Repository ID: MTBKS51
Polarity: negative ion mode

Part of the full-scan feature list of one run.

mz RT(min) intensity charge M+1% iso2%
113.928 13.75 9.1e0 - - -
183.858 13.76 8.1e0 - - -
184.860 13.77 1.5e1 - - -
325.185 13.77 1.4e1 - - -
153.875 13.77 8.1e0 - - -
486.283 13.78 2.0e1 - - -
114.937 13.78 1.8e1 - - -
200.858 13.78 1.7e1 - - -
172.836 13.78 1.3e1 - - -
125.872 13.78 7.1e0 - - -
158.944 13.78 6.1e0 - - -
101.928 13.79 1.7e1 - - -
172.868 13.79 1.3e1 - - -
125.928 13.81 3.1e1 - - -
129.936 13.81 6.2e0 - - -
137.008 13.82 2.1e1 - - -
174.867 13.83 1.9e1 - - -
136.892 13.84 2.3e1 - - -
114.940 13.86 1.8e1 - - -
160.844 13.86 8.0e0 - - -
126.930 13.86 4.1e0 - - -
485.285 13.87 4.2e1 - - -
199.854 13.87 3.7e1 - - -
159.872 13.87 6.1e0 - - -
206.973 13.87 5.1e0 - - -
144.925 13.88 2.6e1 - - -
127.870 13.88 7.1e0 - - -
293.181 13.89 1.5e1 - - -
531.722 13.89 6.1e0 - - -
300.870 13.89 1.7e1 - - -
184.856 13.89 1.1e1 - - -
102.947 13.90 2.4e1 - - -
112.986 13.90 1.6e1 - - -
230.801 13.90 5.1e0 - - -
113.925 13.92 1.5e1 - - -
325.186 13.93 2.1e1 - - -
145.929 13.93 9.1e0 - - -
146.935 13.94 1.6e1 - - -
118.930 13.94 1.5e1 - - -
178.865 13.94 9.1e0 - - -
290.774 13.94 8.3e0 - - -
429.808 13.95 7.1e0 - - -
200.855 13.96 2.5e1 - - -
475.809 13.96 4.1e0 - - -
113.929 13.97 1.0e1 - - -
485.295 13.98 4.3e1 - - -
123.907 13.98 1.1e1 - - -
208.835 14.00 8.6e0 - - -
197.815 14.00 7.1e0 - - -
692.545 14.00 9.1e0 - - -
145.933 14.00 6.7e0 - - -
730.567 14.01 8.4e0 - - -
475.809 14.04 4.1e0 - - -
125.929 14.05 3.4e1 - - -
101.929 14.05 1.6e1 - - -
114.935 14.05 1.6e1 - - -
344.863 14.05 1.3e1 - - -
353.202 14.06 1.7e1 - - -
270.866 14.06 1.0e1 - - -
135.898 14.06 1.0e1 - - -
134.898 14.07 4.5e1 - - -
142.942 14.07 8.1e0 - - -
402.826 14.07 7.1e0 - - -
199.854 14.08 3.7e1 - - -
141.932 14.08 5.1e0 - - -
421.223 14.09 1.3e1 - - -
125.875 14.09 9.2e0 - - -
129.938 14.09 6.2e0 - - -
325.190 14.10 3.0e1 - - -
112.983 14.10 1.7e1 - - -
637.158 14.10 8.1e0 - - -
167.859 14.10 6.3e0 - - -
136.893 14.11 2.6e1 - - -
161.857 14.11 6.1e0 - - -
123.905 14.11 1.0e1 - - -
263.173 14.11 6.1e0 - - -
137.011 14.12 1.8e1 - - -
170.831 14.12 1.3e1 - - -
925.231 14.12 9.4e0 - - -
169.878 14.14 6.4e0 - - -
293.178 14.15 1.8e1 - - -
128.929 14.16 1.0e1 - - -
129.937 14.16 9.1e0 - - -
172.867 14.16 1.7e1 - - -
176.860 14.16 1.0e1 - - -
265.153 14.16 9.8e0 - - -
114.937 14.17 1.7e1 - - -
146.931 14.17 1.2e1 - - -
300.867 14.17 9.1e0 - - -
118.930 14.18 1.4e1 - - -
101.935 14.19 1.6e1 - - -
127.933 14.19 7.3e0 - - -
174.868 14.20 2.2e1 - - -
691.538 14.20 1.5e1 - - -
200.855 14.22 2.5e1 - - -
144.922 14.23 2.7e1 - - -
202.929 14.23 6.1e0 - - -
101.932 14.24 2.2e1 - - -
699.509 14.24 5.1e0 - - -
103.918 14.24 4.8e0 - - -
344.861 14.25 9.1e0 - - -
102.935 14.26 1.7e1 - - -
123.902 14.26 7.1e0 - - -
425.258 14.26 5.1e0 - - -
153.872 14.27 9.1e0 - - -
125.930 14.27 3.5e1 - - -
272.792 14.27 1.7e1 - - -
293.182 14.27 1.5e1 - - -
714.198 14.27 6.1e0 - - -
168.849 14.27 5.1e0 - - -
114.936 14.32 2.2e1 - - -
112.986 14.32 1.3e1 - - -
144.926 14.33 3.2e1 - - -
272.798 14.33 1.6e1 - - -
691.543 14.33 1.4e1 - - -
113.931 14.34 1.3e1 - - -
401.798 14.34 7.7e0 - - -
168.841 14.36 1.1e1 - - -
714.195 14.36 9.1e0 - - -
188.860 14.36 8.1e0 - - -
142.946 14.38 1.4e1 - - -
137.010 14.39 1.8e1 - - -
300.872 14.39 9.1e0 - - -
213.864 14.39 5.1e0 - - -
162.842 14.40 9.4e0 - - -
146.900 14.40 5.1e0 - - -
691.531 14.41 1.5e1 - - -
135.898 14.41 9.7e0 - - -
598.636 14.41 4.1e0 - - -
885.511 14.42 8.1e0 - - -
270.864 14.43 1.0e1 - - -
556.675 14.43 5.1e0 - - -
485.289 14.43 3.1e1 - - -
146.935 14.44 1.3e1 - - -
208.825 14.45 9.1e0 - - -
272.794 14.47 2.4e1 - - -
197.861 14.47 1.3e1 - - -
213.864 14.47 6.1e0 - - -
112.987 14.48 2.1e1 - - -
172.874 14.48 1.5e1 - - -
163.866 14.48 8.8e0 - - -
170.829 14.48 8.1e0 - - -
325.186 14.49 3.8e1 - - -
125.932 14.49 3.6e1 - - -
144.923 14.49 3.2e1 - - -
187.852 14.49 9.1e0 - - -
155.870 14.49 7.1e0 - - -
125.874 14.49 6.1e0 - - -
136.893 14.51 3.1e1 - - -
197.854 14.51 1.7e1 - - -
183.858 14.51 1.1e1 - - -
691.534 14.52 2.7e1 - - -
316.893 14.53 5.1e0 - - -
101.937 14.54 1.9e1 - - -
344.870 14.54 9.1e0 - - -
168.836 14.54 9.0e0 - - -
201.853 14.54 8.1e0 - - -
190.919 14.54 6.1e0 - - -
200.862 14.54 3.1e1 - - -
123.907 14.56 9.9e0 - - -
200.858 14.57 3.2e1 - - -
145.932 14.57 1.2e1 - - -
344.861 14.57 9.7e0 - - -
113.924 14.58 1.8e1 - - -
125.899 14.58 7.3e0 - - -
406.275 14.59 1.7e1 1 42 -
173.871 14.59 9.7e0 - - -
126.934 14.59 9.1e0 - - -
104.928 14.60 7.0e0 - - -
162.838 14.62 7.1e0 - - -
146.931 14.63 7.9e0 - - -
200.855 14.64 3.1e1 - - -
655.423 14.64 2.7e1 - - -
118.937 14.64 1.3e1 - - -
127.932 14.65 1.4e1 - - -
129.932 14.65 9.1e0 - - -
325.188 14.65 3.9e1 - - -
172.868 14.65 2.3e1 - - -
681.299 14.66 1.9e1 - - -
128.933 14.66 7.1e0 - - -
691.543 14.67 2.5e1 - - -
374.716 14.67 7.1e0 - - -
202.932 14.67 7.1e0 - - -
206.825 14.67 6.1e0 - - -
485.292 14.68 3.6e1 - - -
113.929 14.68 2.2e1 - - -
101.928 14.68 2.1e1 - - -
713.184 14.68 1.7e1 - - -
486.277 14.68 1.2e1 - - -
109.938 14.68 6.4e0 - - -
174.866 14.69 3.2e1 - - -
114.938 14.69 2.6e1 - - -
123.900 14.69 9.1e0 - - -
132.868 14.69 7.1e0 - - -
637.175 14.70 7.1e0 - - -
465.343 14.70 6.1e0 - - -
263.166 14.71 1.1e1 - - -
293.176 14.71 2.8e1 - - -
293.185 14.72 3.0e1 - - -
146.937 14.73 1.2e1 - - -
137.009 14.74 1.7e1 - - -
157.866 14.74 8.1e0 - - -
485.283 14.75 2.9e1 - - -
421.226 14.75 2.0e1 - - -
637.149 14.76 1.1e1 - - -
200.854 14.77 3.8e1 - - -
713.174 14.77 1.3e1 - - -
272.789 14.78 2.4e1 - - -
112.987 14.78 1.8e1 - - -
326.198 14.79 8.1e0 - - -
693.549 14.80 1.3e1 - - -
170.833 14.81 1.2e1 - - -
370.790 14.81 7.1e0 - - -
216.862 14.82 1.4e1 - - -
200.861 14.86 4.1e1 - - -
113.926 14.86 2.1e1 - - -
486.282 14.86 1.2e1 - - -
451.329 14.86 9.1e0 - - -
293.186 14.87 3.4e1 - - -
174.864 14.87 2.1e1 - - -
102.951 14.87 1.7e1 - - -
199.850 14.88 4.3e1 - - -
477.203 14.88 1.2e1 - - -
126.937 14.91 1.1e1 - - -
113.931 14.92 2.0e1 - - -
692.548 14.93 2.0e1 - - -
300.874 14.93 1.2e1 - - -
137.014 14.93 1.1e1 - - -
716.603 14.93 7.1e0 - - -
406.279 14.94 2.9e1 - - -
125.872 14.94 8.2e0 - - -
173.880 14.95 1.0e1 - - -
200.856 14.96 4.5e1 - - -
873.459 14.96 7.1e0 - - -
691.543 14.97 3.2e1 - - -
316.782 14.97 1.1e1 - - -
277.778 14.98 6.1e0 - - -
792.526 14.98 1.1e1 - - -
102.936 14.99 2.2e1 - - -
142.952 14.99 1.0e1 - - -
854.459 15.00 8.1e0 - - -
691.535 15.01 3.2e1 - - -
136.894 15.02 3.7e1 - - -
113.926 15.03 3.0e1 - - -
109.942 15.04 9.1e0 - - -
118.930 15.04 3.1e1 - - -
217.853 15.04 1.1e1 - - -
118.899 15.04 9.1e0 - - -
694.526 15.05 1.0e1 - - -
711.548 15.07 1.5e1 - - -
123.907 15.08 1.6e1 - - -
176.857 15.09 1.9e1 - - -
241.796 15.09 1.1e1 - - -
114.935 15.09 3.2e1 - - -
485.282 15.09 3.2e1 - - -
184.864 15.09 1.8e1 - - -
926.232 15.09 1.2e1 - - -
136.889 15.10 3.7e1 - - -
174.865 15.10 3.4e1 - - -
132.871 15.10 1.0e1 - - -
201.858 15.11 2.0e1 - - -
172.867 15.11 1.9e1 - - -
169.885 15.11 1.7e1 - - -
406.274 15.12 3.0e1 - - -
126.931 15.12 1.2e1 - - -
171.875 15.12 9.1e0 - - -
101.933 15.13 3.7e1 - - -
486.290 15.14 1.2e1 - - -
877.442 15.15 1.3e1 - - -
341.726 15.15 1.0e1 - - -
293.176 15.15 3.4e1 - - -
270.867 15.15 1.3e1 - - -
348.734 15.16 1.3e1 - - -
210.823 15.17 1.4e1 - - -
485.290 15.18 3.4e1 - - -
713.178 15.18 2.0e1 - - -
390.723 15.19 1.4e1 - - -
213.856 15.19 1.2e1 - - -
113.928 15.20 3.4e1 - - -
208.828 15.20 1.8e1 - - -
374.717 15.21 1.6e1 - - -
197.855 15.22 1.9e1 - - -
234.825 15.22 1.5e1 - - -
112.988 15.23 3.4e1 - - -
118.927 15.23 3.1e1 - - -
476.192 15.23 1.3e1 - - -
406.279 15.24 4.2e1 - - -
372.715 15.24 2.1e1 - - -
272.793 15.25 3.4e1 - - -
145.927 15.25 1.6e1 - - -
300.783 15.25 1.3e1 - - -
136.895 15.26 3.5e1 - - -
174.863 15.26 3.3e1 - - -
113.925 15.26 3.0e1 - - -
276.792 15.26 1.9e1 - - -
173.866 15.26 1.3e1 - - -
201.857 15.26 3.1e1 - - -
723.553 15.26 1.4e1 - - -
308.759 15.27 1.6e1 - - -
646.533 15.27 1.5e1 - - -
299.775 15.28 1.9e1 - - -
113.929 15.30 3.5e1 - - -
283.785 15.30 1.9e1 - - -
198.866 15.31 2.1e1 - - -
169.876 15.31 1.7e1 - - -
102.932 15.31 1.7e1 - - -
457.324 15.31 2.7e1 - - -
241.797 15.31 1.5e1 - - -
128.928 15.31 9.1e0 - - -
531.120 15.33 2.5e1 - - -
645.559 15.34 2.7e1 - - -
184.861 15.34 2.2e1 - - -
183.860 15.34 1.6e1 - - -
993.364 15.34 8.1e0 - - -
406.275 15.35 4.4e1 - - -
293.181 15.35 4.0e1 - - -
172.870 15.35 1.9e1 - - -
123.902 15.36 1.3e1 - - -
234.817 15.37 1.8e1 - - -
146.930 15.37 1.6e1 - - -
112.986 15.37 3.7e1 - - -
714.515 15.37 1.7e1 - - -
344.874 15.37 1.6e1 - - -
681.536 15.37 1.2e1 - - -
457.313 15.38 2.7e1 - - -
218.840 15.38 1.2e1 - - -
476.192 15.39 1.7e1 - - -
300.777 15.39 9.1e0 - - -
485.290 15.41 2.9e1 - - -
795.541 15.41 2.3e1 - - -
395.265 15.42 2.6e1 - - -
645.532 15.42 3.1e1 - - -
174.866 15.43 3.4e1 - - -
457.324 15.43 2.4e1 - - -
274.792 15.44 3.4e1 - - -
123.905 15.44 1.8e1 - - -
187.854 15.44 9.0e0 - - -
184.865 15.45 2.7e1 - - -
476.204 15.46 2.0e1 - - -
198.866 15.46 1.8e1 - - -
210.823 15.46 1.0e1 - - -
627.444 15.47 2.9e1 - - -
187.858 15.47 1.7e1 - - -
169.873 15.49 1.8e1 - - -
118.931 15.50 2.9e1 - - -
172.865 15.50 1.2e1 - - -
267.788 15.51 1.0e1 - - -
485.281 15.52 4.3e1 - - -
174.868 15.52 2.6e1 - - -
299.777 15.53 2.0e1 - - -
465.323 15.53 1.4e1 - - -
627.447 15.54 2.1e1 - - -
325.188 15.56 3.2e1 - - -
276.795 15.56 2.0e1 - - -
645.530 15.58 3.0e1 - - -
272.798 15.58 3.6e1 - - -
786.463 15.58 1.4e1 - - -
692.544 15.59 4.3e1 - - -
198.864 15.59 1.9e1 - - -
300.780 15.60 1.1e1 - - -
735.562 15.60 1.0e1 - - -
118.929 15.61 2.8e1 - - -
693.532 15.61 2.1e1 - - -
234.820 15.61 1.7e1 - - -
299.781 15.62 2.8e1 - - -
713.186 15.63 2.3e1 - - -
210.818 15.63 1.2e1 - - -
263.167 15.63 1.1e1 - - -
481.327 15.63 9.0e0 - - -
325.185 15.64 2.9e1 - - -
646.552 15.64 1.7e1 - - -
197.857 15.64 1.6e1 - - -
477.201 15.65 1.8e1 - - -
145.927 15.65 1.4e1 - - -
374.713 15.66 2.2e1 - - -
284.787 15.67 1.4e1 - - -
486.294 15.68 1.4e1 - - -
273.795 15.68 1.4e1 - - -
126.930 15.68 1.3e1 - - -
201.858 15.69 4.4e1 - - -
683.514 15.69 1.8e1 - - -
125.899 15.69 9.3e0 - - -
406.275 15.69 3.7e1 - - -
485.277 15.69 3.2e1 - - -
184.865 15.69 2.6e1 - - -
234.823 15.69 2.4e1 - - -
216.857 15.70 4.5e1 - - -
705.489 15.70 1.5e1 - - -
372.725 15.70 1.4e1 - - -
135.897 15.70 1.1e1 - - -
388.713 15.70 7.1e0 - - -
925.237 15.71 2.1e1 - - -
197.862 15.71 1.7e1 - - -
290.786 15.71 1.7e1 - - -
481.337 15.71 1.5e1 - - -
325.189 15.72 3.0e1 - - -
299.785 15.72 2.2e1 - - -
222.847 15.73 1.2e1 - - -
288.786 15.73 1.1e1 - - -
109.940 15.74 1.2e1 - - -
